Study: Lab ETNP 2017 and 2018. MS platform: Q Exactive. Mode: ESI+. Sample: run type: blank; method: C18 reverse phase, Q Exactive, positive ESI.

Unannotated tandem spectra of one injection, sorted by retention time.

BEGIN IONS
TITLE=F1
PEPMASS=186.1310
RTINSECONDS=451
75.0264 14
77.0056 7
79.0212 38
81.0005 8
83.0857 3
93.0367 47
95.0160 28
96.9952 5
107.0523 11
121.0680 4
127.0937 2
145.1044 20
163.1150 100
181.1256 5
186.1311 5
END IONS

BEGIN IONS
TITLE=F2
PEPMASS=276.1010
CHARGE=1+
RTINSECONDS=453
99.9871 4
117.9978 3
168.9910 100
170.9699 8
175.0015 30
184.9859 56
187.0017 7
192.0080 2
193.0121 4
202.9960 2
206.9789 2
211.9841 3
229.9943 3
253.0851 77
271.0966 4
276.1008 41
END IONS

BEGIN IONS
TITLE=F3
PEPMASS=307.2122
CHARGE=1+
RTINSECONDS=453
153.0035 10
155.0191 17
171.0141 100
221.1016 5
223.1182 11
239.1132 41
266.1164 7
307.2137 32
END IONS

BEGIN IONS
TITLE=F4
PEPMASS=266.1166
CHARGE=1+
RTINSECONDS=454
156.9911 5
173.0058 2
175.0016 100
176.9809 5
180.0072 2
182.0226 5
193.0121 17
198.0175 12
225.0905 4
243.1007 76
248.1049 7
266.1168 79
END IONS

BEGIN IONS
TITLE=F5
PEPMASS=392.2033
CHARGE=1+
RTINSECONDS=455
81.0340 4
95.0860 4
99.0440 4
149.0237 41
150.0270 19
167.0344 7
168.0382 4
187.7985 3
200.9992 23
214.9987 19
216.9944 36
218.9742 13
230.9934 18
232.9892 85
234.9696 6
235.0038 5
250.9997 16
252.9792 4
283.0982 15
285.0936 100
287.0738 5
299.0929 7
301.0877 27
303.1038 5
308.1104 4
319.0948 5
369.1871 72
392.2040 13
END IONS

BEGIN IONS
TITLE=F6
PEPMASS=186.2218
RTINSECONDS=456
75.0264 14
77.0056 7
79.0212 39
81.0005 7
83.0857 2
93.0368 48
95.0160 30
96.9953 5
107.0524 11
121.0681 5
127.0939 2
145.1045 20
163.1151 100
181.1257 5
186.2218 21
END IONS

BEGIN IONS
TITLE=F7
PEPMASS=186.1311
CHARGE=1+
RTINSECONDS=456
75.0264 13
77.0056 6
79.0212 38
81.0005 7
83.0857 2
93.0368 47
95.0160 29
96.9953 6
107.0524 11
121.0681 4
127.0938 2
135.0837 2
145.1044 20
163.1150 100
181.1257 5
186.1310 5
END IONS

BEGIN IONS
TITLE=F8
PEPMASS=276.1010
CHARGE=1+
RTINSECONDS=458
99.9872 6
117.9977 5
168.9910 100
170.9707 9
175.0016 29
184.9859 65
187.0017 10
192.0067 3
193.0120 4
202.9966 3
206.9780 2
211.9838 3
229.9951 4
253.0851 78
271.0958 5
276.1010 41
END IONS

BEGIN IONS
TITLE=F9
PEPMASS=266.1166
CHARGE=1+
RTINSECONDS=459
87.0443 3
156.9912 5
175.0016 100
176.9806 5
180.0073 3
182.0233 4
193.0121 14
198.0173 10
225.0903 5
243.1007 69
248.1063 9
266.1168 79
END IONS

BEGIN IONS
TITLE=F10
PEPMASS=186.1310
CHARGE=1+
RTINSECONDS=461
75.0264 12
77.0056 6
79.0212 36
81.0004 7
83.0857 3
93.0367 45
95.0160 29
96.9952 5
107.0524 11
121.0680 5
127.0938 2
145.1044 20
163.1150 100
181.1256 5
186.1310 5
END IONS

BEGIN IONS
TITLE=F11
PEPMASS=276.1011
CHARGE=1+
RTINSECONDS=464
99.9868 5
117.9979 3
156.9906 2
168.9910 100
170.9705 8
175.0016 31
184.9859 64
187.0020 5
192.0058 2
193.0123 3
202.9965 3
206.9792 2
211.9844 2
229.9946 3
241.1442 3
253.0850 72
271.0954 4
276.1009 35
END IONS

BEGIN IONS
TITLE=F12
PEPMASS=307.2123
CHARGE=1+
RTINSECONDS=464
153.0036 10
155.0192 21
171.0142 100
182.0228 3
221.1019 5
223.1180 12
239.1132 44
266.1164 5
307.2139 30
END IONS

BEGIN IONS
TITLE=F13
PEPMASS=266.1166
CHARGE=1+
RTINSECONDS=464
87.0442 2
156.9912 7
173.0057 3
175.0016 100
176.9811 4
180.0071 3
182.0224 3
193.0123 15
198.0175 12
225.0904 3
243.1008 74
248.1069 10
266.1167 84
END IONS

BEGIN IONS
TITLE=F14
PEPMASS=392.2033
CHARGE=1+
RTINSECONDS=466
95.0857 3
97.0648 3
99.0439 3
113.0602 3
139.9086 3
149.0235 32
150.0265 16
153.0689 3
167.0336 5
200.9989 26
214.9984 18
216.9944 33
218.9735 11
230.9931 14
232.9894 75
234.9685 7
235.0044 3
236.9848 5
250.9989 13
283.0976 13
285.0616 6
285.0934 100
287.0732 6
299.0924 6
301.0883 27
303.0681 3
303.0993 3
308.1093 4
369.1877 69
392.2046 11
END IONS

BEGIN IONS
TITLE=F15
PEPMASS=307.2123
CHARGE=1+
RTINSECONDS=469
153.0036 11
155.0193 19
171.0142 100
217.0504 5
221.1024 5
223.1187 10
239.1134 42
266.1168 6
289.1088 2
307.2137 27
END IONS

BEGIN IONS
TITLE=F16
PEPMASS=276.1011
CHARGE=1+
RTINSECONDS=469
99.9869 5
117.9977 4
156.9908 2
168.9910 100
170.9702 8
175.0016 29
184.9859 60
187.0020 7
192.0068 3
193.0121 4
211.9848 2
229.9955 3
253.0851 75
271.0964 5
276.1011 34
END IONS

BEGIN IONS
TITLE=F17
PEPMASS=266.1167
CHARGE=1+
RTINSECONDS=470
87.0443 4
156.9909 7
173.0060 2
175.0016 100
176.9808 5
180.0071 4
182.0228 5
193.0121 16
198.0174 11
225.0904 6
243.1007 67
248.1066 9
266.1168 76
END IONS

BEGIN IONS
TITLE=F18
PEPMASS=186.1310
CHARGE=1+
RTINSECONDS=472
75.0264 14
77.0056 6
79.0212 39
81.0005 8
83.0857 3
93.0367 47
95.0160 29
96.9952 5
107.0523 11
121.0680 4
127.0938 2
145.1044 19
163.1150 100
181.1256 5
186.1310 4
END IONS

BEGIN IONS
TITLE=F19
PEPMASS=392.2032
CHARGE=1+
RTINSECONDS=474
84.9676 3
97.0650 3
99.0441 3
101.0598 5
113.0601 6
149.0235 29
150.0269 17
167.0342 6
168.0379 4
200.9991 25
214.9984 24
216.9944 37
218.9737 13
220.9349 3
230.9937 15
232.9893 83
235.0054 3
236.9848 5
251.0001 12
283.1006 15
285.0932 100
287.0735 7
299.0924 7
301.0880 23
308.1074 4
369.1873 85
392.2030 16
END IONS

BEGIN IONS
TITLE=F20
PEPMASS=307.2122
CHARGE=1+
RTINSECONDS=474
153.0034 10
155.0193 17
171.0141 100
182.0231 4
221.1021 5
223.1184 12
239.1131 42
266.1165 5
307.2136 29
END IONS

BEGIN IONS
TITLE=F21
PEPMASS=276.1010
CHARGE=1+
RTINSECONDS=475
99.9870 5
117.9979 3
156.9905 2
168.9910 100
170.9702 9
175.0015 28
184.9859 60
187.0019 9
192.0066 5
193.0116 3
202.9966 4
211.9847 4
229.9952 3
253.0850 79
271.0957 5
276.1010 37
END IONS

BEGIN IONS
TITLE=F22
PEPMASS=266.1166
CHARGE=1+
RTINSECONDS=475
87.0444 4
156.9909 7
173.0053 3
175.0016 100
176.9809 4
182.0226 4
193.0122 15
198.0176 11
225.0902 4
243.1007 74
248.1057 8
266.1167 79
END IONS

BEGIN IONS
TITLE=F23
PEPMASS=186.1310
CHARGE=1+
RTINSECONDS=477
75.0264 14
77.0056 6
79.0212 39
81.0005 8
83.0857 3
93.0367 47
95.0160 29
96.9953 5
107.0523 10
121.0680 4
127.0938 2
145.1044 20
163.1150 100
181.1256 5
186.1310 5
END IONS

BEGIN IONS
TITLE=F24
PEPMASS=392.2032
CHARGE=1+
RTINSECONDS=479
95.0494 5
95.0861 3
97.0648 5
113.0598 4
149.0234 29
150.0273 17
191.9907 3
200.9988 32
209.9012 4
214.9984 23
216.9945 42
218.9738 13
230.9941 15
232.9893 83
234.9685 9
235.0052 7
251.0000 13
256.0046 3
283.0978 15
285.0933 100
287.0721 5
299.0932 9
301.0892 25
308.1103 4
359.1341 4
369.1877 78
392.2076 18
END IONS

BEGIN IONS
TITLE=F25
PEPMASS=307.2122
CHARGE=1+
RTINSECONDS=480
153.0035 10
155.0191 17
171.0142 100
182.0223 3
221.1025 4
223.1185 11
239.1133 39
266.1170 4
289.2039 2
307.2136 29
END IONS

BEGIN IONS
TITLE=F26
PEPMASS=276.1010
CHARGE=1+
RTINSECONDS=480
99.9871 4
117.9978 4
168.9910 100
170.9704 7
175.0015 29
184.9859 56
187.0022 7
193.0120 4
202.9961 3
211.9846 3
229.9954 3
253.0850 69
271.0948 5
276.1008 36
END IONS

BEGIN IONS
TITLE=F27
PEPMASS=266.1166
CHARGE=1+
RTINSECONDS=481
87.0443 4
156.9908 7
175.0015 100
176.9810 5
180.0069 2
182.0222 3
193.0121 13
198.0175 12
225.0894 4
243.1006 68
248.1069 9
266.1166 73
END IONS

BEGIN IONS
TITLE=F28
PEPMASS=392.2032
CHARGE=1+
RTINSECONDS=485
90.9767 3
95.0502 3
95.0857 3
97.0651 7
99.0447 3
109.0652 4
113.0598 3
130.8891 3
133.1084 3
149.0236 32
150.0271 18
167.0348 5
200.9998 27
202.9784 3
214.9985 21
216.9943 37
218.9738 15
230.9929 17
232.9892 89
234.9685 7
235.0052 3
236.9853 3
250.9997 15
256.0056 3
283.0974 15
285.0934 100
287.0725 5
292.2431 3
299.0939 8
301.0883 27
303.0694 3
303.1040 4
308.1083 6
319.0995 3
369.1874 80
392.2038 21
END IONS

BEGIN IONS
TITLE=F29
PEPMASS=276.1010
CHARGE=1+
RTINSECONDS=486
99.9871 4
117.9979 4
156.9906 2
168.9910 100
170.9703 7
175.0016 30
184.9859 61
187.0017 9
192.0068 3
193.0121 5
202.9965 4
206.9789 3
211.9844 4
229.9953 3
235.1309 2
253.0850 68
271.0959 6
276.1009 37
END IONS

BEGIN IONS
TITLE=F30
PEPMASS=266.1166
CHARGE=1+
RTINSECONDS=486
156.9909 7
173.0066 2
175.0016 100
176.9806 4
180.0064 3
182.0224 6
193.0120 16
198.0175 13
225.0895 4
243.1007 68
248.1065 8
266.1167 79
END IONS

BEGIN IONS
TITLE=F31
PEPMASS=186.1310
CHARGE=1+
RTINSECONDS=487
75.0264 14
77.0056 6
79.0212 39
81.0005 7
83.0857 2
93.0367 47
95.0160 28
96.9952 5
107.0523 10
121.0680 4
127.0938 2
145.1044 20
163.1150 100
181.1256 5
186.1310 5
END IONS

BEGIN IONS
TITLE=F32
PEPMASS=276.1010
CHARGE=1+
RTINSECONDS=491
99.9871 4
117.9975 3
155.0703 3
168.9910 100
170.9701 8
175.0016 26
184.9860 66
187.0019 6
189.0435 3
192.0069 3
193.0119 4
202.9961 4
211.9844 3
229.9950 3
234.1850 3
253.0850 78
271.0955 5
276.1007 39
END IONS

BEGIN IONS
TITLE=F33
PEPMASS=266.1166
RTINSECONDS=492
156.9912 7
173.0059 2
175.0016 100
176.9810 4
180.0070 3
182.0230 5
193.0125 15
198.0174 12
225.0894 4
243.1008 68
248.1065 9
266.1168 83
END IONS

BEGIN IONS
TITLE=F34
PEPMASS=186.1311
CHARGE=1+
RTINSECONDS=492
75.0264 13
77.0056 6
79.0212 35
81.0005 7
83.0857 3
93.0367 44
95.0159 29
96.9952 5
107.0524 11
121.0680 5
127.0938 2
145.1044 20
163.1150 100
181.1255 4
186.1309 5
END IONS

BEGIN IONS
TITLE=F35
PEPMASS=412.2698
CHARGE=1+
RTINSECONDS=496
132.0810 2
133.0893 3
162.0916 5
174.1280 11
202.1229 21
204.1385 2
220.1337 12
278.1757 21
336.2178 5
371.1634 100
412.2705 7
END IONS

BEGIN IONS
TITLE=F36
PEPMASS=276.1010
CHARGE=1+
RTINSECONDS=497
99.9870 4
117.9976 4
155.0701 4
156.9912 3
168.9910 100
170.9706 7
175.0015 28
184.9859 53
187.0023 7
193.0124 3
202.9966 3
208.0026 2
211.9839 3
229.9953 3
253.0851 69
271.0963 4
276.1009 34
END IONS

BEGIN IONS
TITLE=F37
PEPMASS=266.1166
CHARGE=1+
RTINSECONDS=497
156.9906 5
175.0016 100
176.9811 5
182.0228 4
193.0124 15
198.0172 14
225.0899 4
243.1008 70
248.1068 9
266.1168 82
END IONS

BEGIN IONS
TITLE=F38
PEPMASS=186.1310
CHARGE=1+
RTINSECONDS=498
75.0264 13
77.0056 6
79.0212 35
81.0004 7
83.0857 2
93.0367 46
95.0159 28
96.9952 5
107.0523 10
121.0680 4
127.0938 2
145.1044 20
163.1150 100
181.1255 4
186.1310 5
END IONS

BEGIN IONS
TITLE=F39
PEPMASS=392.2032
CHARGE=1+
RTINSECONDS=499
85.0288 3
90.9773 3
97.0652 4
149.0237 32
150.0275 14
167.0343 3
200.9985 18
214.9981 15
216.9940 32
218.9742 9
221.8705 3
230.9939 18
232.9893 88
234.9694 5
235.0045 4
236.9841 4
251.0002 14
256.0032 3
283.0976 9
285.0934 100
287.0715 5
299.0919 7
301.0891 23
303.1041 4
308.1096 3
319.1017 3
369.1873 79
392.2058 18
END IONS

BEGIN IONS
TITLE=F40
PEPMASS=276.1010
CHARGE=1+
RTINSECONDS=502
99.9871 3
117.9977 4
168.9910 100
170.9703 9
175.0015 31
184.9859 60
187.0017 8
192.0067 3
193.0119 4
202.9965 2
211.9836 3
229.9943 2
235.1299 2
253.0851 81
271.0962 6
276.1009 39
END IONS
